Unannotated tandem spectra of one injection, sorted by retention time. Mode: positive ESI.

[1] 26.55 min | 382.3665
Ion m/z:
95.0849,109.1008,123.1165,336.3332,340.3567,354.3725,364.3284,382.3673
Relative intensity:
8,11,9,20,127,729,27,1000

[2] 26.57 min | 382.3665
Ion m/z:
298.2374,323.3178,326.3575,337.3562,340.4054,346.4016,354.4152,355.1443,364.3807,365.3872
Relative intensity:
21,28,66,21,119,27,1000,64,331,56

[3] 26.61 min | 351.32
Ion m/z:
109.0908,123.0492,151.1749,207.1541,277.1938,293.2491,315.3528,333.3071,334.3230,351.3216
Relative intensity:
153,141,91,104,106,660,132,1000,164,219

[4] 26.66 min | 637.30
Ion m/z:
309.2877,341.3398,353.1936,502.8240,525.1935,581.3340,606.9650,619.8004,620.5345,629.0191
Relative intensity:
28,21,29,79,33,1000,22,22,25,793

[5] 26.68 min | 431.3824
Ion m/z:
163.1314,173.1008,209.1200,228.1755,244.1559,311.3023,312.3132,375.2821,413.3235,431.3875
Relative intensity:
131,286,103,327,1000,331,362,131,431,142

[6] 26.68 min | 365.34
Ion m/z:
95.0850,97.1007,109.1008,111.1165,123.1165,137.1322,151.1478,165.1634,307.2988,323.3301
Relative intensity:
393,201,745,209,1000,368,304,186,302,341

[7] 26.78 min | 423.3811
Ion m/z:
95.0851,97.1007,109.1009,123.1166,137.1323,151.1479,350.3410,387.3614,405.3715,406.4045
Relative intensity:
214,165,459,534,195,362,205,190,1000,166

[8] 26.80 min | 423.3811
Ion m/z:
123.1083,151.1491,193.1499,301.2652,350.3695,367.2914,377.3400,387.3426,405.3445,406.3360
Relative intensity:
29,53,36,26,41,42,112,148,1000,115

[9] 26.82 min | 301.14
Ion m/z:
140.1566,203.2101,217.1765,231.1997,239.2478,241.2658,245.2103,257.3101,283.2680,284.3286
Relative intensity:
193,347,341,324,363,225,642,556,1000,700

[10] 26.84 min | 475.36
Ion m/z:
332.2192,354.3351,362.3065,363.2634,417.4224,418.2953,419.2536,456.7760,457.7384,458.3585
Relative intensity:
18,14,17,21,27,84,320,29,232,1000

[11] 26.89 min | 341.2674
Ion m/z:
117.0566,229.2005,267.2949,281.3328,282.3250,296.3552,299.2576,305.3790,323.3410,324.3679
Relative intensity:
112,167,304,199,35,96,270,146,1000,80

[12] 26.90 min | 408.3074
Ion m/z:
220.1643,221.1900,222.1785,249.1956,250.1807,266.1776,362.3370,390.3567,391.3568,406.2878
Relative intensity:
211,968,260,332,1000,920,709,674,173,263

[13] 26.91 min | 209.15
Ion m/z:
95.1155,147.1406,149.0859,153.0910,163.1496,166.1757,167.0775,173.1635,191.1359,192.1698
Relative intensity:
109,50,280,55,145,35,101,641,1000,78

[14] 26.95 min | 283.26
Ion m/z:
102.0818,114.0575,116.1265,135.1237,144.1812,172.2189,228.2844,247.2259,265.3307,266.1878
Relative intensity:
1000,90,411,125,176,249,324,212,301,95

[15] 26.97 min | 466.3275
Ion m/z:
294.3165,312.3403,313.0229,392.3862,423.3968,448.3714,449.4343,457.8229
Relative intensity:
44,309,13,14,29,1000,154,19

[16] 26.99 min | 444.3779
Ion m/z:
223.1633,257.2068,285.2076,311.3380,345.3076,371.3837,388.2585,409.4798,426.4315,427.3736
Relative intensity:
274,133,144,801,250,165,260,178,1000,639

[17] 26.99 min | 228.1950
Ion m/z:
95.0850,97.1007,109.1008,133.1009,151.1478,175.1478,193.1583,210.1849,211.1689,228.1952
Relative intensity:
565,190,544,181,149,1000,590,608,296,542

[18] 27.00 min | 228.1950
Ion m/z:
95.1038,97.1103,111.1048,115.1453,129.0769,147.1290,175.1562,193.1428,210.2097,211.1551
Relative intensity:
25,30,15,11,24,11,372,886,139,1000

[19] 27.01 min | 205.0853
Ion m/z:
95.0347,107.1459,121.1149,135.0819,149.0892,159.0322,163.1615,187.1393
Relative intensity:
17,62,67,460,1000,18,180,105

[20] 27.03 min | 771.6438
Ion m/z:
630.5610,659.5499,673.7426,713.6387,736.6430,739.9497,753.6088,754.5794,755.4715,762.7306
Relative intensity:
77,127,96,80,1000,98,379,216,81,107

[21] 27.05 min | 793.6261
Ion m/z:
408.3187,607.7002,608.6273,733.6420,734.7031,735.6450,758.6661,775.6238,776.6674,784.6888
Relative intensity:
758,228,651,176,156,176,286,1000,377,248

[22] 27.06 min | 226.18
Ion m/z:
95.0851,107.0852,163.1478,173.1322,180.1744,191.1428,198.1849,208.1693,209.1533,226.1799
Relative intensity:
87,78,157,319,111,122,56,215,236,1000

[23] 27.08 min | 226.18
Ion m/z:
131.0870,173.1584,180.2226,190.2408,191.1778,208.1690,209.1650
Relative intensity:
10,378,12,10,337,1000,561

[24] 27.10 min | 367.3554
Ion m/z:
109.1295,111.0972,123.1086,137.0829,151.1299,165.1467,193.1646,207.2162,331.3454,349.3296
Relative intensity:
127,96,223,95,192,133,152,133,270,1000

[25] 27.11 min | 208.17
Ion m/z:
124.1080,147.1827,149.1635,163.1603,173.1095,180.1750,190.1556,191.1085
Relative intensity:
21,12,27,47,218,433,81,1000

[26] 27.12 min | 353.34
Ion m/z:
109.1139,123.1526,137.1448,151.1865,165.2108,191.1924,193.2137,309.3508,317.3572,335.3685
Relative intensity:
123,109,70,143,78,129,76,80,255,1000

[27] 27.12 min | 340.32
Ion m/z:
97.1005,109.1011,111.1161,123.1167,270.2790,283.2623,295.2985,298.3094,312.3221,322.3096
Relative intensity:
146,132,75,96,116,129,106,1000,103,703

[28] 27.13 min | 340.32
Ion m/z:
74.0633,280.2717,281.3241,283.3524,284.2463,294.8180,305.3072,309.3043,322.3416,323.3581
Relative intensity:
46,79,57,71,63,54,96,61,1000,311

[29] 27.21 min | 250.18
Ion m/z:
138.1569,162.2119,166.1450,177.1898,180.1799,190.8928,193.9673,222.0923,232.2231,233.0970
Relative intensity:
237,583,397,748,419,214,315,214,1000,579

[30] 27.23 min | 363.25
Ion m/z:
99.0991,149.0835,247.0679,251.1305,265.1803,279.2316,305.2932,307.0202,345.3182,363.2495
Relative intensity:
391,243,891,680,254,108,123,464,1000,829

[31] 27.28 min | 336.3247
Ion m/z:
97.0879,111.1386,180.1872,192.2444,194.2311,206.1925,220.2174,234.2113,318.3087,319.3495
Relative intensity:
355,232,225,238,212,256,270,204,1000,308

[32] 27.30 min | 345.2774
Ion m/z:
149.1081,173.1425,177.1327,191.2018,201.1472,219.1151,261.2444,289.2671,327.2939,345.2817
Relative intensity:
53,63,36,44,1000,139,65,73,241,450

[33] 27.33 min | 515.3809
Ion m/z:
123.0801,123.1169,347.1399,347.2927,385.1922,403.2022,403.3031,441.2542,459.2650,497.3170
Relative intensity:
28,27,100,51,72,339,55,444,1000,30

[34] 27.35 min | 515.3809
Ion m/z:
389.2513,402.4763,403.2947,441.2637,457.3527,459.2522,470.3734,479.4530,497.2936,498.2701
Relative intensity:
27,22,92,183,27,1000,19,37,325,65

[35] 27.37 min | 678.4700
Ion m/z:
184.0304,227.2307,228.2858,618.6494,620.6284,648.3737,660.7460,661.6123,669.5347,670.1981
Relative intensity:
239,613,57,35,38,62,193,403,38,1000

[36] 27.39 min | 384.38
Ion m/z:
125.1137,227.2338,300.3136,310.2748,324.3074,328.3714,340.3344,356.4426,366.3840,367.3473
Relative intensity:
10,12,29,10,39,30,16,52,1000,134

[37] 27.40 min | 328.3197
Ion m/z:
95.0852,97.1008,109.1009,156.1748,212.2370,267.2676,298.3095,310.3100,311.2938,328.3214
Relative intensity:
89,56,70,41,54,53,70,342,662,1000

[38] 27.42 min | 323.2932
Ion m/z:
95.0852,109.1010,113.0594,123.1167,137.0960,137.1324,151.1480,155.1066,305.2835,323.2929
Relative intensity:
570,841,1000,833,366,702,551,350,471,998

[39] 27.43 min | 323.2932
Ion m/z:
169.1671,183.1886,197.1847,211.1774,225.2064,239.2342,249.2893,253.2264,277.3316,305.2968
Relative intensity:
136,130,174,140,189,242,155,149,376,1000

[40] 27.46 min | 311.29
Ion m/z:
109.0867,123.1348,142.9962,149.1964,167.1480,191.1581,275.2682,276.3124,293.2979,294.3115
Relative intensity:
88,114,91,86,111,106,302,135,1000,227

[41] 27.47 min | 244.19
Ion m/z:
95.0850,97.1007,107.0852,111.0801,121.1008,163.1478,181.1584,198.1848,227.1639,244.1907
Relative intensity:
59,150,65,45,105,851,1000,149,529,199

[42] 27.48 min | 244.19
Ion m/z:
163.1535,181.1617,198.1882,216.1594,227.1407
Relative intensity:
36,94,120,104,1000

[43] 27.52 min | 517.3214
Ion m/z:
391.3528,457.3725,459.3795,460.5123,461.3040,476.4334,481.4199,498.5150,499.3915,500.3313
Relative intensity:
112,114,187,89,490,153,167,101,1000,194

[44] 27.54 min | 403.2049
Ion m/z:
217.2196,291.0535,312.3336,329.0935,345.1855,346.4249,347.1787,367.3701,384.4176,385.3201
Relative intensity:
35,54,22,15,14,66,1000,12,51,207

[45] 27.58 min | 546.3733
Ion m/z:
391.3547,459.2374,487.4276,488.4083,490.2258,510.4576,511.3553,527.5181,528.4707,529.3718
Relative intensity:
382,316,189,127,129,136,187,156,716,1000

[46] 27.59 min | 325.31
Ion m/z:
95.0851,97.1008,109.1009,111.1165,121.1009,123.1165,125.0959,135.1164,137.1322,149.1323
Relative intensity:
642,538,1000,457,329,832,294,366,379,455

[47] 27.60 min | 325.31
Ion m/z:
95.0825,123.1097,137.1375,149.1146,165.2037,191.1512,241.1995,269.2577,289.2704,307.2912
Relative intensity:
57,109,104,77,58,91,78,93,319,1000

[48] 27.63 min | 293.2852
Ion m/z:
97.1039,109.1194,111.0984,137.1361,149.1474,167.1438,177.1899,191.1731,235.2807,275.2672
Relative intensity:
88,98,74,84,76,285,73,303,74,1000

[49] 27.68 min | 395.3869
Ion m/z:
95.0851,97.1007,109.1009,111.1165,123.1166,125.1322,137.1323,151.1479,165.1636,191.1794
Relative intensity:
405,528,1000,643,737,244,469,641,234,248

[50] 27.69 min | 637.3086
Ion m/z:
165.0310,241.0624,297.1250,353.1875,393.0861,449.1483,525.2222,581.2267,581.3004,637.3035
Relative intensity:
304,114,165,668,193,281,150,236,165,1000

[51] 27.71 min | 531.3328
Ion m/z:
140.1069,250.1767,265.1761,377.3024,404.2756,419.1947,419.2991,446.3595,473.3934,475.2591
Relative intensity:
224,81,107,161,99,60,1000,85,84,370

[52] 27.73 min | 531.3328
Ion m/z:
377.3303,404.4547,419.2958,446.3465,471.4896,473.3867,474.6519,475.2883,513.4160,514.4801
Relative intensity:
62,29,1000,108,52,113,27,561,440,61

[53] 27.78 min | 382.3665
Ion m/z:
284.3571,298.3699,323.2647,325.3464,326.3041,336.3734,346.4024,354.3925,364.3397,365.3094
Relative intensity:
13,13,19,17,48,22,28,1000,174,51

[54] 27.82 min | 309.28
Ion m/z:
95.1112,97.1214,123.0526,125.0843,151.1365,165.1804,225.2534,263.3233,273.2830,291.2631
Relative intensity:
130,115,181,104,125,173,97,125,135,1000

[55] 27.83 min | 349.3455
Ion m/z:
97.1151,164.1199,191.2411,205.2407,294.2983,305.3691,315.3789,321.2747,332.3699,333.2981
Relative intensity:
77,106,66,77,92,109,65,75,1000,939

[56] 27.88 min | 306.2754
Ion m/z:
135.1348,151.1077,165.2076,166.1685,243.0744,250.1072,264.0406,271.1790,288.2140,288.9413
Relative intensity:
125,96,122,115,161,169,96,105,1000,299

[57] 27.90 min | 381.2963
Ion m/z:
95.1123,109.0895,123.1470,137.1073,193.2314,321.1651,325.2439,335.3247,345.2868,363.3426
Relative intensity:
60,74,86,120,62,79,298,203,182,1000

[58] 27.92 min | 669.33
Ion m/z:
181.0256,227.2001,283.1090,301.1556,313.1194,369.1815,501.1416,557.2052,613.2668,669.3293
Relative intensity:
40,128,17,68,42,475,18,247,1000,675

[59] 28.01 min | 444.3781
Ion m/z:
223.2641,224.1174,311.3892,318.3333,388.1791,399.4555,409.3537,427.3625,429.0919,435.1251
Relative intensity:
214,163,428,442,299,153,151,1000,201,176

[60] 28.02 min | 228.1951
Ion m/z:
95.0851,97.1007,109.1009,133.1010,151.1479,175.1478,193.1583,210.1849,211.1690,228.1953
Relative intensity:
544,209,524,180,151,1000,603,554,292,560

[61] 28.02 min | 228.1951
Ion m/z:
115.1269,119.1343,129.1012,135.0864,151.1807,155.1229,175.1636,193.1801,210.2364,211.1834
Relative intensity:
12,11,21,14,34,14,397,878,145,1000

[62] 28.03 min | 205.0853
Ion m/z:
109.1474,123.1236,135.1738,144.9103,147.1728,149.1369,163.1093,164.0723,187.2172,188.2191
Relative intensity:
105,35,159,11,28,1000,90,18,75,39

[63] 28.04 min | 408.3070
Ion m/z:
220.2288,221.2121,222.1572,249.2130,250.1964,266.2923,295.1195,296.1311,362.3588,390.3817
Relative intensity:
217,615,214,233,657,358,284,527,599,1000

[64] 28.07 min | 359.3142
Ion m/z:
135.1327,149.1861,191.1210,215.1525,219.2374,233.2597,275.3303,285.3040,303.3353,341.3548
Relative intensity:
15,18,199,15,19,28,14,14,35,1000

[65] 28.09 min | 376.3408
Ion m/z:
110.1003,123.1083,236.2146,250.2108,293.2707,302.2155,321.2227,341.3359,358.3584,359.3256
Relative intensity:
68,50,465,1000,112,54,281,82,454,757

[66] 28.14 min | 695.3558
Ion m/z:
102.1273,133.0863,172.8269,184.0732,199.1430,204.8045,256.1287,311.2937,312.2976,320.3598
Relative intensity:
1000,14,14,62,13,14,15,181,201,13

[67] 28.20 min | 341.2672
Ion m/z:
81.1000,83.0654,85.0782,95.1054,109.1084,123.0788,137.1007,285.2729,299.2059,323.3360
Relative intensity:
214,167,166,392,275,272,178,1000,159,494

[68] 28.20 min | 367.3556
Ion m/z:
95.0850,97.1007,109.1007,111.1164,123.1165,137.1321,149.1320,151.1477,165.1633,191.1786
Relative intensity:
493,473,961,555,1000,577,267,550,297,209

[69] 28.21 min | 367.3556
Ion m/z:
109.1058,123.0912,137.1550,151.1526,165.1561,191.2042,193.1692,207.2007,331.3450,349.3304
Relative intensity:
149,159,87,219,131,84,113,93,240,1000

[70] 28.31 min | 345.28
Ion m/z:
135.0804,149.0596,173.0958,177.0907,187.1116,201.1272,219.1378,289.0983,327.2667,345.2782
Relative intensity:
6,15,33,11,5,342,29,33,5,1000

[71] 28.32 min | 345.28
Ion m/z:
149.1799,173.0599,201.1476,203.1169,219.1152,233.1350,282.3428,289.1364,327.2386,345.2787
Relative intensity:
24,71,1000,37,120,22,42,128,155,491

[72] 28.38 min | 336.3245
Ion m/z:
97.1233,111.0994,178.1629,180.2062,192.2015,206.1628,220.1767,222.2313,318.3056,319.3291
Relative intensity:
322,246,227,282,299,333,245,201,1000,328

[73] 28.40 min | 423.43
Ion m/z:
123.1200,140.1352,281.2855,349.3210,363.3922,367.2807,377.3468,387.3878,405.3658,406.3841
Relative intensity:
31,611,26,112,38,83,210,95,1000,66

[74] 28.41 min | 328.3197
Ion m/z:
95.0851,97.1008,109.1009,123.1166,212.2372,267.2673,298.3102,310.3100,311.2938,328.3216
Relative intensity:
81,48,56,46,51,54,79,309,680,1000

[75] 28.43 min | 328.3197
Ion m/z:
293.3058,300.3658,310.3802,311.3647,311.9874
Relative intensity:
16,75,348,1000,27

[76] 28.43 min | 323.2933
Ion m/z:
95.0850,109.1008,113.0593,123.1165,137.0959,137.1323,151.1478,155.1064,305.2833,323.2930
Relative intensity:
393,724,1000,686,365,607,487,398,366,782

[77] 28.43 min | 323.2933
Ion m/z:
169.1525,183.1654,197.1471,211.1900,225.1906,239.2105,249.2867,253.2066,277.2915,305.3083
Relative intensity:
135,148,177,162,172,234,155,148,435,1000

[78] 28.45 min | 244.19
Ion m/z:
95.0851,97.1007,107.0852,111.0802,121.1009,163.1478,181.1584,198.1849,227.1638,244.1905
Relative intensity:
60,162,67,46,92,861,1000,158,510,200

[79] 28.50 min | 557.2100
Ion m/z:
183.1202,274.1414,283.3128,339.9456,497.2921,501.3499,538.6003,539.6200,540.2360,548.8037
Relative intensity:
159,59,33,161,40,71,82,493,1000,89

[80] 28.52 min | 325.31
Ion m/z:
95.0850,97.1007,109.1008,111.1165,123.1165,137.1321,149.1319,151.1477,307.2987,325.3057
Relative intensity:
178,180,241,180,232,141,161,111,184,1000

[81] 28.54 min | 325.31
Ion m/z:
123.1085,199.1740,213.1970,227.1905,241.2130,255.2876,269.2296,283.2986,289.3117,307.3110
Relative intensity:
66,85,88,100,105,116,135,259,228,1000

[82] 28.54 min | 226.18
Ion m/z:
95.0850,107.0852,163.1478,173.1321,180.1743,191.1426,198.1849,208.1691,209.1531,226.1798
Relative intensity:
72,70,150,292,115,111,67,256,208,1000

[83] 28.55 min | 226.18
Ion m/z:
81.0993,107.1199,149.1857,163.1454,173.1411,180.2219,191.0907,198.2204,208.1687,209.1430
Relative intensity:
12,11,17,36,308,14,318,20,1000,464

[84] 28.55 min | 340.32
Ion m/z:
97.1007,109.1010,111.1170,123.1166,281.2829,284.1736,295.2994,298.3097,312.3256,322.3090
Relative intensity:
89,71,75,65,41,41,86,1000,95,236

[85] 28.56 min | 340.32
Ion m/z:
111.1194,150.9974,228.2411,280.1392,295.3467,298.3476,305.3778,312.3301,322.3455,323.2821
Relative intensity:
66,57,106,60,239,866,171,429,1000,376

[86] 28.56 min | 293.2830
Ion m/z:
95.0850,97.1007,109.1008,123.1166,125.0957,149.1322,167.1428,191.1792,275.2727,293.2827
Relative intensity:
73,74,110,109,63,72,77,68,113,1000

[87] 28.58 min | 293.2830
Ion m/z:
97.1290,109.1340,123.1180,139.1794,149.1580,151.1598,167.1557,191.1814,235.2197,275.2770
Relative intensity:
127,88,117,70,87,73,293,259,75,1000

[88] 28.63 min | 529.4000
Ion m/z:
407.1667,435.0998,442.3901,455.2628,471.4951,473.3081,494.3792,511.4057,512.4224,520.6169
Relative intensity:
63,67,97,71,85,426,119,1000,280,233

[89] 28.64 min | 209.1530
Ion m/z:
95.0851,100.1117,107.0852,109.1009,149.0230,149.1322,163.1478,173.1321,191.1427,209.1533
Relative intensity:
151,50,84,50,50,114,65,175,152,1000

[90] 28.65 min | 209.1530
Ion m/z:
95.1317,131.0983,149.0957,153.1409,163.1337,166.1682,167.0829,173.1575,191.1585,192.1305
Relative intensity:
63,47,278,51,149,48,128,622,1000,81

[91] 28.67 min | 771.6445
Ion m/z:
284.3550,459.2405,473.3090,474.2957,577.6744,659.7034,711.6284,735.6727,753.5969,754.6926
Relative intensity:
107,94,583,1000,137,157,106,193,375,410

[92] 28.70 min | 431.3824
Ion m/z:
163.1688,173.1636,181.1488,193.1513,198.2502,227.1693,228.2304,244.1406,375.2097,413.4311
Relative intensity:
141,217,109,111,122,165,513,1000,153,280

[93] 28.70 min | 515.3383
Ion m/z:
111.1161,123.0807,123.1164,347.1399,385.1944,402.2932,403.2027,441.2541,459.2654,497.3141
Relative intensity:
13,13,16,162,36,13,1000,146,772,15

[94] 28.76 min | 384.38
Ion m/z:
284.3390,300.3158,328.2601,338.3384,349.2216,352.3143,355.4292,356.3738,366.3768,367.3368
Relative intensity:
71,68,25,23,25,23,33,74,1000,160

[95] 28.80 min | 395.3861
Ion m/z:
109.1078,111.1135,123.0995,125.1126,137.0872,151.1373,165.1550,193.1491,359.3738,377.3304
Relative intensity:
851,425,687,443,467,980,613,703,749,1000

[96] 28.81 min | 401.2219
Ion m/z:
149.0596,289.0981,300.3273,311.2937,312.2972,345.1608,383.3280,401.2229
Relative intensity:
9,13,5,279,75,239,12,1000

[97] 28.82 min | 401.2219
Ion m/z:
149.1196,233.0909,311.3043,312.2798,345.1549,346.1487,355.3389,365.2959,383.3091,384.3055
Relative intensity:
39,47,1000,299,984,49,37,58,311,34

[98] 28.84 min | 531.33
Ion m/z:
377.4382,418.4172,419.2946,441.3320,446.4689,473.4777,475.2081,495.6696,513.3608,514.3232
Relative intensity:
56,38,101,38,152,105,1000,41,531,105

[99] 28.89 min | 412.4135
Ion m/z:
123.1197,349.3400,352.3842,355.2045,356.3561,357.2863,367.3243,377.4089,394.3281,395.3286
Relative intensity:
30,28,49,37,111,64,31,30,250,1000

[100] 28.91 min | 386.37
Ion m/z:
218.1715,233.1805,301.3032,330.3573,331.1902,341.3248,342.3990,354.4240,368.3637,369.4101
Relative intensity:
37,37,45,95,45,542,38,38,1000,383

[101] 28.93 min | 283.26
Ion m/z:
59.9371,88.0937,100.1168,102.1334,116.0924,158.1469,186.2265,214.2344,228.2589,256.2771
Relative intensity:
125,938,119,1000,443,232,373,375,261,74

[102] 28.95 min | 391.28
Ion m/z:
113.0940,148.9656,167.0038,233.1168,260.9797,279.1174,289.1083,333.4111,335.2536,373.3161
Relative intensity:
292,973,228,118,239,1000,117,158,148,752

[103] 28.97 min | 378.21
Ion m/z:
99.0560,248.2032,251.2317,252.2673,308.1911,319.3113,321.1708,322.2598,360.2900,361.3010
Relative intensity:
130,95,133,132,178,129,145,333,948,1000

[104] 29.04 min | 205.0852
Ion m/z:
109.1503,121.1397,123.1307,135.0837,145.1771,149.0270,159.0967,161.0057,177.1397,188.1610
Relative intensity:
57,100,73,320,20,1000,20,18,54,44

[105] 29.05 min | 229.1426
Ion m/z:
58.0028,89.1239,109.1394,127.1396,169.1691,193.0668,194.2353,201.2393,211.1906,212.1378
Relative intensity:
113,91,236,89,102,158,928,215,1000,841

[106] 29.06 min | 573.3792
Ion m/z:
286.3288,287.2944,461.5048,513.4415,515.4807,529.1174,555.4473,556.3817,564.2374,565.1375
Relative intensity:
102,129,193,61,151,70,495,133,1000,182

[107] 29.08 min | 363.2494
Ion m/z:
139.0271,149.0061,151.1742,223.1304,237.1851,247.1696,251.1403,305.2688,307.1233,345.3060
Relative intensity:
43,53,32,33,32,84,1000,48,201,337

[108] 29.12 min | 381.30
Ion m/z:
109.0772,123.0975,137.0721,151.1700,165.1986,179.1726,325.3242,335.2986,345.3116,363.2865
Relative intensity:
88,202,161,155,79,85,161,160,219,1000

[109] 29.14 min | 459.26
Ion m/z:
123.1162,149.0594,197.0356,291.0773,346.1638,347.1396,402.2263,403.1996,403.2379,459.2606
Relative intensity:
14,13,27,121,25,610,133,1000,229,90

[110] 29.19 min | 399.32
Ion m/z:
183.2187,199.0883,255.1866,299.1936,315.3207,325.3570,339.2501,343.2353,381.3618,382.3793
Relative intensity:
103,102,51,621,49,46,46,244,1000,248

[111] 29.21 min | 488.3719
Ion m/z:
135.0802,149.0957,191.1425,195.1375,205.1583,209.1532,215.1425,233.1531,251.1637,345.2049
Relative intensity:
157,165,182,129,520,185,143,1000,905,141

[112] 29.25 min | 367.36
Ion m/z:
95.1082,109.1232,123.0925,137.1077,151.1957,165.1567,207.2614,311.2892,331.3581,349.3517
Relative intensity:
59,100,112,72,144,93,75,81,217,1000

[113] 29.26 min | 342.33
Ion m/z:
95.1098,109.1298,268.3023,282.2747,285.3412,286.3501,298.3654,300.3661,324.3073,325.3700
Relative intensity:
37,31,110,86,31,152,87,115,1000,116

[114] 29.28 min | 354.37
Ion m/z:
116.0617,284.3550,294.3299,295.3492,299.3556,312.2968,319.3506,326.3789,336.4110,337.3514
Relative intensity:
25,47,60,76,32,59,79,200,1000,130

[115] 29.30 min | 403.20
Ion m/z:
149.0352,217.1670,291.0923,329.2441,346.3429,347.1364,357.1844,384.3474,385.3210,386.2044
Relative intensity:
32,51,53,102,73,1000,40,151,449,30

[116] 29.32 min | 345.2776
Ion m/z:
135.0802,149.0596,173.0958,177.0910,187.1112,201.1272,219.1377,243.1742,289.0984,345.2782
Relative intensity:
8,14,47,12,9,393,32,18,21,1000

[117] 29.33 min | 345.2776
Ion m/z:
149.0635,173.1371,201.1222,217.0925,219.0910,233.1621,243.1606,251.1497,289.0522,327.2717
Relative intensity:
31,56,1000,29,104,40,91,65,67,84

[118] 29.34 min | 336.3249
Ion m/z:
97.0897,111.1501,180.1831,192.1561,206.1672,220.1652,301.2785,318.2973,319.3034,336.3259
Relative intensity:
91,83,61,64,75,71,302,359,1000,687

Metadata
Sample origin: Homo sapiens
Instrument: LTQ Orbitrap Velos
Study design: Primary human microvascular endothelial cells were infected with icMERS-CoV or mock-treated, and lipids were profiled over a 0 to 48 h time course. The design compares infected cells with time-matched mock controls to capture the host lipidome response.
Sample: extract: MPLEx chloroform phase (lipids); method: lipidomics, positive mode, HSS T3 column, LTQ Orbitrap Velos; treatment: icMERS-CoV infection; material: primary human microvascular endothelial cells; time: 36 h
Study: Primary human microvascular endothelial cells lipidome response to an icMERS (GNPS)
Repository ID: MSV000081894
